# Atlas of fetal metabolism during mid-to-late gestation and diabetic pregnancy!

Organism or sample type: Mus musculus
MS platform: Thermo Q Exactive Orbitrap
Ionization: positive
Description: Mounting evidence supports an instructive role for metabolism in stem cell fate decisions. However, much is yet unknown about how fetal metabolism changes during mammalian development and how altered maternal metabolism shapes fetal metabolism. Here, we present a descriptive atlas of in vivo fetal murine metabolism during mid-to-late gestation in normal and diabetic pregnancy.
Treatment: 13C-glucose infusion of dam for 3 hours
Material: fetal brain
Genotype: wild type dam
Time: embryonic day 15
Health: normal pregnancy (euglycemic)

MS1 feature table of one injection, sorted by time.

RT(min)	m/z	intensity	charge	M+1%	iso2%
2.66	146.0071	3.4e4	-	-	-
2.66	136.0386	2.9e4	-	-	-
2.66	175.0471	2.3e4	-	-	-
2.66	193.0715	2.1e4	-	-	-
2.66	177.0651	2.0e4	-	-	-
2.66	199.1069	2.0e4	-	-	-
2.66	153.0442	1.9e4	-	-	-
2.71	234.1324	1.4e5	-	-	-
2.71	176.0368	8.4e4	-	-	-
2.71	170.0917	4.8e4	-	-	-
2.71	434.3331	3.5e4	-	-	-
2.71	216.0657	3.3e4	-	-	-
2.71	210.1092	2.7e4	-	-	-
2.71	143.0809	2.7e4	-	-	-
2.76	271.0732	9.0e4	-	-	-
2.76	147.0757	5.5e4	-	-	-
2.76	212.1098	2.7e4	-	-	-
2.76	145.9796	2.4e4	-	-	-
2.76	147.0258	2.0e4	-	-	-
2.76	244.1168	1.9e4	-	-	-
2.76	274.1751	1.9e4	-	-	-
2.81	192.1896	4.6e4	-	-	-
2.81	304.2983	3.5e4	-	-	-
2.81	146.0463	2.8e4	-	-	-
2.81	115.0500	2.8e4	-	-	-
2.81	173.0801	2.6e4	-	-	-
2.81	884.5384	1.8e4	-	-	-
2.86	189.1226	4.1e4	-	-	-
2.86	219.1329	3.6e4	-	-	-
2.86	146.0449	2.6e4	-	-	-
2.86	212.1356	2.1e4	-	-	-
2.86	151.1111	2.0e4	-	-	-
2.92	212.0858	8.2e4	-	-	-
2.92	232.1167	2.3e4	-	-	-
2.92	591.3609	2.0e4	-	-	-
2.92	269.1482	1.7e4	-	-	-
2.92	279.1327	1.7e4	-	-	-
2.97	168.0648	2.1e5	-	-	-
2.97	164.0368	9.7e4	-	-	-
2.97	154.0602	3.9e4	-	-	-
2.97	188.0911	3.6e4	-	-	-
2.97	236.1665	3.6e4	-	-	-
2.97	150.0543	3.1e4	-	-	-
2.97	256.0577	2.8e4	-	-	-
2.97	487.2949	2.6e4	-	-	-
2.97	74.0968	2.3e4	-	-	-
2.97	251.0531	2.1e4	-	-	-
2.97	724.5234	2.0e4	-	-	-
2.97	241.1039	1.9e4	-	-	-
2.97	217.1788	1.8e4	-	-	-
3.02	286.1017	1.3e5	-	-	-
3.02	309.3246	1.3e5	1	24	-
3.02	148.1325	6.0e4	-	-	-
3.02	168.1012	6.0e4	-	-	-
3.02	169.0600	5.2e4	-	-	-
3.02	462.1491	2.9e4	-	-	-
3.02	109.0316	2.5e4	-	-	-
3.02	740.5173	2.2e4	-	-	-
3.02	180.0867	2.2e4	-	-	-
3.02	301.3106	2.2e4	-	-	-
3.02	260.1592	2.2e4	-	-	-
3.02	90.0548	2.1e4	-	-	-
3.02	198.1843	2.1e4	-	-	-
3.02	325.1418	1.8e4	-	-	-
3.02	302.2437	1.6e4	-	-	-
3.02	113.0707	1.5e4	-	-	-
3.07	282.3299	1.1e5	-	-	-
3.07	206.0799	8.8e4	-	-	-
3.07	377.1436	3.4e4	-	-	-
3.07	223.0952	2.5e4	-	-	-
3.07	261.0274	2.5e4	-	-	-
3.07	280.1612	2.4e4	-	-	-
3.07	135.0661	2.3e4	-	-	-
3.07	232.1412	1.9e4	-	-	-
3.07	225.0893	1.5e4	-	-	-
3.13	151.0607	1.5e5	-	-	-
3.13	312.1285	1.1e5	1	17	-
3.13	240.1007	7.8e4	-	-	-
3.13	254.1009	4.4e4	-	-	-
3.13	305.0841	2.2e4	-	-	-
3.13	223.1067	2.0e4	-	-	-
3.13	274.2726	1.5e4	-	-	-
3.18	283.1022	2.2e5	1	12	-
3.18	276.1791	1.3e5	1	17	-
3.18	178.0524	8.8e4	-	-	-
3.18	282.2204	4.5e4	-	-	-
3.18	219.0175	4.4e4	-	-	-
3.18	224.0905	3.5e4	-	-	-
3.18	170.0804	2.7e4	-	-	-
3.18	415.2964	2.4e4	-	-	-
3.23	220.1519	1.6e5	-	-	-
3.23	220.1277	9.5e4	-	-	-
3.23	221.1146	8.0e4	-	-	-
3.23	220.2040	6.1e4	-	-	-
3.23	220.1313	5.1e4	-	-	-
3.23	220.0711	3.7e4	-	-	-
3.23	165.0855	3.5e4	-	-	-
3.23	231.2502	2.2e4	-	-	-
3.23	193.0010	1.4e4	-	-	-
3.28	220.0835	1.6e5	1	11	-
